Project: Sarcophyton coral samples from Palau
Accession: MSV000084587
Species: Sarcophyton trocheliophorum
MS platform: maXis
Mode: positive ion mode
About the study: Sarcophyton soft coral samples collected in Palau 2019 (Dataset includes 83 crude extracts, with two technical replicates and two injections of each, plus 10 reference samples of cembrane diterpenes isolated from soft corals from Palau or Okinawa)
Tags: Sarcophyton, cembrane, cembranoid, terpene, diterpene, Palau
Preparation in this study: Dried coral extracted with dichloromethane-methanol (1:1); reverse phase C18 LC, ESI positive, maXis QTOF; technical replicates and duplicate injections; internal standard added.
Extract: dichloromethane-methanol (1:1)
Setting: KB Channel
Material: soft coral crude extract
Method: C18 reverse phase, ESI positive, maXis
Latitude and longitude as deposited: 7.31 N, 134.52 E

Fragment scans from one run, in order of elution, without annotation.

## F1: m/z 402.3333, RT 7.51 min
mass_to_charge = [95.0541,108.0178,338.3314,339.3346,340.3397,343.1861];
height = [3,12,100,20,3,5];

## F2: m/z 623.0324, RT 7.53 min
mass_to_charge = [289.9305,331.9423,351.9487,393.9629,413.9706,415.9675,455.9817,475.9890,477.9851,540.0042,541.0059,558.0148,621.3932,623.0319];
height = [5,8,5,18,11,10,14,15,29,82,9,25,4,100];

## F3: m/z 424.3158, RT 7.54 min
mass_to_charge = [98.9534,136.0454,150.0653,151.0711,163.0877,178.0970,206.1339,220.1485,346.3012,360.3155,361.3167,362.3245,409.2936,424.3150];
height = [2,6,9,2,2,2,3,4,2,13,3,2,2,100];

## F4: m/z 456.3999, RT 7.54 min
mass_to_charge = [84.9954,85.0693,85.9998,97.0710,104.0757,144.0785,147.0886,184.0536,253.0865,289.1321,295.2857,397.3240,398.3387,456.4007];
height = [82,5,4,3,4,18,4,5,4,5,3,15,4,100];

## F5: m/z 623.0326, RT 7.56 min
mass_to_charge = [331.9432,351.9517,393.9631,413.9715,415.9665,455.9831,457.9799,475.9895,477.9859,540.0036,541.0056,558.0156,621.3946,623.0311];
height = [8,6,17,10,11,15,5,15,27,72,8,25,5,100];

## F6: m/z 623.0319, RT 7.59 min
mass_to_charge = [331.9436,351.9497,393.9631,413.9703,415.9663,455.9814,457.9760,475.9897,477.9842,540.0035,541.0060,558.0149,621.3992,623.0315];
height = [7,6,15,10,10,15,5,15,28,77,8,24,6,100];

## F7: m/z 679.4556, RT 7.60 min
mass_to_charge = [317.1602,327.1809,333.1567,341.1982,342.2049,343.2146,344.2180,357.1924,359.2100,360.2115,375.2065,619.3919,677.4386,679.4545];
height = [34,20,16,44,52,82,23,29,100,27,24,18,37,42];

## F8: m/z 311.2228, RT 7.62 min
mass_to_charge = [93.0372,107.0549,108.0570,123.0882,128.9953,134.0769,161.0663,164.0811,173.0857,182.0925,183.0917,191.0990,268.2837,311.2223];
height = [5,6,5,6,8,4,5,6,20,25,6,5,6,100];

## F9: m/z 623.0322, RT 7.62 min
mass_to_charge = [289.9310,331.9431,351.9516,393.9636,413.9711,415.9659,455.9832,457.9782,475.9899,477.9854,540.0037,541.0071,558.0156,623.0314];
height = [5,8,6,15,9,11,13,5,17,29,79,10,26,100];

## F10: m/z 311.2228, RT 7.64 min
mass_to_charge = [93.0359,95.0542,107.0540,109.0723,121.0728,140.9965,145.0744,147.0103,147.0919,159.0097,173.0865,182.0921,183.0958,311.2227];
height = [3,5,8,4,6,5,3,4,4,4,16,19,4,100];

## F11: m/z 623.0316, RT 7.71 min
mass_to_charge = [289.9314,331.9433,351.9501,393.9633,413.9707,415.9662,455.9832,457.9799,475.9899,477.9857,540.0042,541.0056,558.0157,623.0319];
height = [4,8,6,15,10,10,14,4,13,29,73,9,27,100];

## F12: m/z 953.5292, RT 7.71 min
mass_to_charge = [104.0778,184.0516,269.1159,341.1998,343.2145,582.5490,621.4076,651.3078,652.2939,705.3433,791.4944,950.6670,951.5742,953.5297];
height = [3,5,3,3,3,5,2,11,3,4,3,3,10,100];

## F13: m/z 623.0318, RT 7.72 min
mass_to_charge = [289.9311,331.9438,351.9520,393.9624,413.9706,415.9656,455.9824,457.9788,475.9890,477.9855,540.0046,541.0059,558.0151,623.0311];
height = [5,9,7,16,12,13,16,5,18,31,76,10,25,100];

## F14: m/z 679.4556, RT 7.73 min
mass_to_charge = [301.1661,317.1597,341.1987,342.2059,343.2142,344.2165,357.1955,359.2100,360.2139,375.2057,619.3964,620.4026,677.4370,679.4564];
height = [10,12,20,31,100,22,11,78,24,10,38,17,13,15];

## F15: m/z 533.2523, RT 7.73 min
mass_to_charge = [486.1984,487.2487,500.2160,501.2242,505.2554,506.2609,515.2411,516.2451,517.2463,518.2288,533.2527];
height = [3,3,10,4,9,4,100,40,7,4,97];

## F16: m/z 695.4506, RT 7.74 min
mass_to_charge = [231.1185,301.1632,315.1462,315.1791,317.1613,341.1988,343.1759,343.2131,357.1949,359.2108,375.2051,391.2032,635.3879,695.4539];
height = [24,27,42,29,25,40,40,100,31,57,52,24,26,33];

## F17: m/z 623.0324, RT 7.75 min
mass_to_charge = [289.9305,331.9434,351.9519,393.9625,413.9719,415.9660,455.9830,457.9795,475.9900,477.9854,540.0040,541.0056,558.0143,623.0329];
height = [5,11,9,20,12,12,19,6,19,32,85,9,28,100];

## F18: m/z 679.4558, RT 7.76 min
mass_to_charge = [301.1652,309.2679,317.1614,341.1982,342.2054,343.2148,344.2176,357.1959,359.2104,360.2144,375.2043,619.3956,677.4388,679.4546];
height = [16,21,29,28,41,100,25,18,79,22,22,34,29,27];

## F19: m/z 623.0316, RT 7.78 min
mass_to_charge = [289.9305,331.9428,351.9505,393.9631,413.9702,415.9660,455.9826,457.9777,475.9905,477.9857,540.0038,541.0070,558.0151,623.0319];
height = [5,9,8,21,12,10,17,5,18,33,85,11,29,100];

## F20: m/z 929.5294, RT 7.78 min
mass_to_charge = [104.0774,184.0537,313.2611,517.2711,566.5481,653.3156,654.3181,679.3311,680.3328,926.6318,926.7075,927.5615,927.7174,929.5293];
height = [1,1,1,1,1,7,3,5,2,1,1,1,1,100];

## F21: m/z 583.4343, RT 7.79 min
mass_to_charge = [133.0739,135.0895,145.0765,147.0909,149.1070,157.0755,159.0942,161.1123,173.1128,215.1617,307.2137,333.2316,558.0125,583.4323];
height = [61,57,67,56,60,59,55,62,60,64,84,70,55,100];

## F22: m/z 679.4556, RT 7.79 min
mass_to_charge = [204.0918,238.1633,256.1753,317.1597,341.1992,342.2057,343.2140,344.2181,359.2101,360.2133,619.3968,620.4024,677.4374,679.4575];
height = [11,10,53,10,21,26,57,13,100,22,33,12,10,11];

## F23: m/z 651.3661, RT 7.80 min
mass_to_charge = [309.2673,337.1670,338.1716,339.1846,343.2181,360.2090,505.5142,522.5204,523.5254,524.5269,525.5323,648.4677,649.4268,649.4817];
height = [46,78,22,11,8,7,7,32,100,25,8,44,9,16];

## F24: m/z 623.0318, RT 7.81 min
mass_to_charge = [289.9300,331.9433,351.9501,393.9643,413.9713,415.9651,455.9823,457.9771,475.9896,477.9849,540.0035,541.0065,558.0150,623.0320];
height = [5,10,7,21,12,10,18,5,20,34,83,10,25,100];

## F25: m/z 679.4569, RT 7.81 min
mass_to_charge = [238.1637,256.1749,317.1604,341.1988,342.2056,343.2141,344.2188,357.1946,359.2104,360.2135,619.3973,620.4026,677.4406,679.4610];
height = [12,42,11,23,33,61,15,11,100,27,23,11,10,10];

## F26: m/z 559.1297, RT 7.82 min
mass_to_charge = [105.0392,119.0590,121.0719,145.0793,147.0926,149.1072,223.0471,225.0477,343.1893,357.0585,362.1974,556.3454,557.3555,559.1293];
height = [5,6,7,5,8,5,5,5,6,8,5,9,5,100];

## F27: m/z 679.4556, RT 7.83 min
mass_to_charge = [256.1747,317.1621,327.1832,341.1987,342.2054,343.2147,344.2187,357.1943,359.2107,360.2137,375.2062,619.3962,677.4438,679.4583];
height = [10,10,9,31,18,100,25,14,92,18,13,13,9,13];

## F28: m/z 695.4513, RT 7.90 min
mass_to_charge = [191.0476,301.1640,315.1463,315.1789,317.1621,327.2154,341.1981,343.1757,343.2144,357.1960,359.2119,375.2050,509.4550,695.4609];
height = [20,33,20,32,31,21,57,20,100,44,39,28,17,18];

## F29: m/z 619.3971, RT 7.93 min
mass_to_charge = [327.1823,331.9431,351.9500,393.9624,413.9707,415.9657,455.9822,457.9779,475.9886,477.9854,540.0037,541.0063,558.0151,619.3962];
height = [7,13,9,25,12,18,21,8,23,40,100,11,39,7];

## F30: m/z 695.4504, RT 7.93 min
mass_to_charge = [301.1653,315.1463,315.1801,317.1588,341.1985,343.1803,343.2140,344.2181,357.1934,359.2092,375.2050,509.4518,693.4334,693.4759];
height = [38,26,18,37,60,30,100,32,25,46,38,47,22,21];
